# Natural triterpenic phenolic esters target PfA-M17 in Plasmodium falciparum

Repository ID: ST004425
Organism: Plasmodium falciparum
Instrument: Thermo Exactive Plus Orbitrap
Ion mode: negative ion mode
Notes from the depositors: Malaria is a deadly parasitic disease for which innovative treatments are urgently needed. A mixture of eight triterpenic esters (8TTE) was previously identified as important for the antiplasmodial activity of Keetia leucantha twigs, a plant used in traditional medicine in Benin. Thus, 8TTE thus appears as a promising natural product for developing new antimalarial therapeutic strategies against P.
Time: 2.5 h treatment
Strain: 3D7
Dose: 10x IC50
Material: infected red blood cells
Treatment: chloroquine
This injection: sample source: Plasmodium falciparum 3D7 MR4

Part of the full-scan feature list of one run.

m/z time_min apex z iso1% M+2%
204.123 7.21 1.7e6 1 10 -
172.097 7.21 8.9e5 1 8 -
89.024 7.21 8.6e5 - - -
266.222 7.21 4.5e5 1 15 -
288.216 7.22 9.8e5 1 14 -
262.201 7.22 6.3e5 - - -
130.943 7.24 3.6e5 - - -
196.894 7.25 4.8e5 - - -
292.922 7.27 3.3e6 - - -
153.102 7.27 1.7e6 1 9 -
275.196 7.27 1.5e6 1 13 -
266.209 7.27 5.7e5 1 12 -
330.227 7.27 3.8e5 1 21 -
172.133 7.28 3.0e6 1 10 -
265.167 7.28 2.6e6 1 14 30
202.144 7.28 2.2e6 1 10 -
332.242 7.28 1.2e6 1 17 6
174.112 7.28 1.1e6 - - -
218.102 7.28 1.0e6 1 9 -
203.091 7.28 9.7e5 1 9 -
221.102 7.28 9.3e5 1 13 -
216.159 7.28 9.1e5 1 11 -
228.159 7.28 9.0e5 1 14 -
235.117 7.28 8.8e5 - - -
331.258 7.28 6.7e5 1 16 -
142.971 7.28 5.9e5 - - -
125.022 7.28 4.8e5 - - -
217.107 7.28 3.9e5 - - -
318.227 7.28 3.6e5 1 17 -
86.060 7.28 3.5e5 - - -
284.222 7.28 3.3e5 1 25 -
320.198 7.28 3.2e5 1 20 31
345.274 7.29 1.9e6 1 19 -
344.242 7.29 1.4e6 1 16 -
273.217 7.29 1.3e6 1 17 -
285.253 7.29 1.2e6 1 17 -
310.201 7.29 1.2e6 1 19 -
290.196 7.29 1.2e6 1 15 -
327.167 7.29 1.1e6 1 11 -
158.081 7.29 9.5e5 1 7 -
272.185 7.29 8.2e5 1 16 -
150.055 7.29 7.6e5 - - -
175.096 7.29 6.1e5 1 10 -
412.880 7.29 4.0e5 - - -
245.186 7.29 3.2e5 - - -
348.193 7.30 2.1e6 1 18 -
290.151 7.30 1.8e6 1 15 -
174.946 7.30 1.7e6 - - -
334.177 7.30 9.4e5 1 17 -
314.904 7.30 8.2e5 - - -
119.034 7.30 7.3e5 - - -
346.177 7.30 7.1e5 1 17 -
122.965 7.30 5.8e5 - - -
139.979 7.30 4.6e5 1 10 34
85.029 7.30 4.6e5 - - -
383.230 7.30 3.9e5 - - -
216.927 7.31 3.0e6 - - -
198.917 7.31 5.3e5 - - -
102.055 7.31 3.8e5 - - -
298.930 7.32 4.4e5 - - -
127.001 7.32 2.6e6 - - -
260.974 7.32 2.2e6 1 4 -
164.956 7.32 9.5e5 - - -
127.039 7.32 5.4e5 - - -
208.982 7.32 4.5e5 - - -
222.978 7.32 3.7e5 - - -
254.957 7.32 3.1e5 - - -
155.001 7.33 2.4e6 - - -
174.956 7.33 7.0e5 - - -
121.031 7.33 5.8e5 - - -
158.118 7.34 3.0e6 1 9 -
116.928 7.34 1.2e6 - - -
146.045 7.34 6.4e5 - - -
214.180 7.34 6.4e5 - - -
89.024 7.35 3.5e6 1 3 -
103.039 7.35 1.5e6 - - -
169.047 7.35 1.0e6 - - -
99.006 7.35 5.6e5 - - -
130.087 7.35 4.8e5 - - -
233.102 7.35 4.6e5 1 10 -
151.060 7.35 4.3e5 - - -
218.138 7.35 3.4e5 1 14 -
305.021 7.36 1.0e6 1 8 -
128.035 7.36 6.9e5 - - -
181.071 7.36 6.6e5 - - -
209.003 7.36 6.2e5 - - -
205.107 7.36 3.6e5 - - -
127.001 7.37 3.1e6 1 4 -
171.026 7.37 1.6e6 1 5 -
156.990 7.37 1.5e6 1 5 7
234.974 7.37 5.1e5 - - -
240.120 7.37 3.5e5 - - -
217.002 7.38 3.3e6 1 6 1
201.024 7.38 1.7e6 1 6 13
185.042 7.38 1.3e6 1 8 -
219.086 7.38 1.3e6 1 10 -
181.008 7.38 7.3e5 - - -
299.004 7.38 6.9e5 1 7 -
159.065 7.38 5.7e5 1 8 -
283.027 7.38 3.3e5 - - -
89.024 7.39 2.8e6 - - -
116.972 7.39 2.4e6 1 2 38
103.040 7.40 2.1e6 1 5 -
154.927 7.40 1.4e6 - - -
92.927 7.40 9.1e5 - - -
160.998 7.40 5.4e5 - - -
156.924 7.40 5.0e5 - - -
146.982 7.40 4.8e5 - - -
198.974 7.40 4.4e5 - - -
323.227 7.40 3.6e5 - - -
94.925 7.41 1.2e6 - - -
322.169 7.41 6.1e5 1 18 59
132.946 7.41 6.1e5 - - -
264.172 7.41 4.4e5 - - -
267.164 7.41 3.2e5 1 28 -
327.232 7.42 7.7e5 1 17 71
249.172 7.42 3.7e5 - - -
134.894 7.43 5.1e5 - - -
220.085 7.43 3.4e5 - - -
286.133 7.43 3.4e5 1 14 66
103.040 7.44 8.0e5 - - -
214.112 7.45 3.8e5 - - -
197.807 7.46 2.5e6 - - -
195.810 7.46 2.0e6 1 2 2
199.804 7.46 1.1e6 1 3 22
204.091 7.46 1.1e6 1 9 -
201.100 7.46 8.6e5 1 5 70
256.159 7.47 3.7e6 1 13 69
260.153 7.47 4.3e5 1 14 -
116.972 7.51 1.4e6 - - -
216.091 7.53 3.0e6 - - -
218.088 7.53 2.0e6 1 9 -
89.024 7.53 2.0e6 - - -
250.157 7.53 6.8e5 - - -
176.980 7.53 3.4e5 1 13 42
248.141 7.53 3.2e5 1 17 32
103.040 7.54 3.1e6 - - -
92.927 7.54 2.3e6 - - -
94.925 7.54 1.5e6 - - -
284.154 7.54 8.1e5 - - -
272.154 7.54 5.7e5 1 11 61
286.151 7.54 5.7e5 1 12 28
252.172 7.54 5.7e5 1 12 33
217.047 7.54 3.8e5 - - -
116.972 7.55 3.4e6 1 2 36
211.073 7.55 1.2e6 1 8 39
195.042 7.55 1.1e6 - - -
322.169 7.55 7.1e5 1 15 60
146.982 7.55 6.5e5 - - -
198.974 7.55 5.4e5 - - -
266.151 7.55 4.9e5 1 13 -
192.957 7.55 4.8e5 - - -
197.057 7.55 4.7e5 - - -
197.039 7.55 3.7e5 - - -
264.136 7.55 3.3e5 - - -
127.001 7.56 2.3e6 - - -
160.998 7.56 1.6e6 1 4 31
321.230 7.56 1.4e6 1 18 29
116.928 7.58 1.0e6 - - -
155.001 7.61 2.4e6 - - -
202.144 7.61 1.1e6 - - -
141.013 7.63 5.2e5 - - -
215.053 7.65 5.4e5 1 9 -
201.037 7.65 3.2e5 - - -
253.029 7.66 7.2e5 1 7 -
178.972 7.67 2.2e6 - - -
157.011 7.67 4.6e5 - - -
285.253 7.67 4.2e5 - - -
127.001 7.68 3.4e6 - - -
172.133 7.68 8.3e5 1 11 -
260.974 7.68 3.9e5 - - -
130.087 7.69 4.1e5 - - -
128.035 7.75 1.7e6 1 6 -
280.238 7.77 3.9e5 1 21 -
299.004 7.78 1.1e6 1 10 -
153.102 7.78 6.9e5 - - -
85.029 7.78 3.7e5 - - -
89.024 7.79 3.5e6 - - -
155.001 7.79 2.6e6 - - -
201.024 7.79 2.3e6 - - -
142.019 7.79 2.0e6 1 2 -
156.990 7.79 1.8e6 - - -
305.021 7.79 1.2e6 - - -
283.027 7.79 5.9e5 - - -
234.974 7.79 5.6e5 - - -
162.977 7.79 4.9e5 - - -
186.045 7.79 4.7e5 1 21 -
221.102 7.79 4.2e5 - - -
202.986 7.79 4.2e5 - - -
203.022 7.79 3.4e5 - - -
151.060 7.80 4.2e5 - - -
218.005 7.82 3.7e5 - - -
89.024 7.83 3.6e6 - - -
219.086 7.83 2.8e6 - - -
209.003 7.83 7.7e5 - - -
290.196 7.83 3.9e5 - - -
345.274 7.84 1.0e6 1 21 -
142.020 7.85 1.8e6 - - -
121.031 7.85 6.6e5 - - -
175.096 7.85 4.9e5 - - -
